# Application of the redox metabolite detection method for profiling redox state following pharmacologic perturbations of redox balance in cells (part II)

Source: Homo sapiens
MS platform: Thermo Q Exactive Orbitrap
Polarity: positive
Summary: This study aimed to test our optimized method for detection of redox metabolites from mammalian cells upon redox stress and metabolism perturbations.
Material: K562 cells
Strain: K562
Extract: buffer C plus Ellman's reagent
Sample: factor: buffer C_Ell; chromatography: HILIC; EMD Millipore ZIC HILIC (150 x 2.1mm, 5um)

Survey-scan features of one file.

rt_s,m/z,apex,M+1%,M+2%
575,106.050,1.1e7,-,-
577,76.039,4.0e6,-,-
577,516.151,1.2e6,-,-
577,538.134,1.2e6,-,-
579,184.081,6.8e6,-,-
579,216.063,6.5e6,6,-
579,242.076,1.1e6,-,-
581,184.066,1.2e7,-,-
581,184.062,4.4e6,-,-
581,582.209,2.8e6,-,-
581,427.105,2.0e6,-,-
581,98.984,1.8e6,-,-
581,156.042,1.7e6,-,-
581,86.096,1.5e6,-,-
581,395.160,1.4e6,-,-
583,184.073,1.9e9,5,1
583,367.138,3.3e8,11,2
583,550.205,1.0e7,19,-
583,125.000,6.5e6,-,-
583,339.107,5.3e6,-,-
583,185.070,5.3e6,-,-
583,104.107,1.4e6,-,-
585,148.060,1.3e8,5,1
585,130.050,3.1e7,-,-
585,84.044,5.8e6,-,-
585,102.055,5.5e6,-,-
585,206.055,5.1e6,-,-
585,389.120,2.3e6,-,-
585,158.045,1.2e6,-,-
585,184.054,1.1e6,-,-
588,184.140,2.5e6,-,-
588,176.055,2.2e6,-,-
590,176.103,4.1e6,-,-
590,184.085,3.6e6,-,-
590,159.076,3.3e6,-,-
594,688.133,9.8e6,31,12
594,710.115,1.5e6,29,-
594,162.076,1.4e6,-,-
596,505.068,1.4e8,20,8
596,134.045,9.5e6,5,-
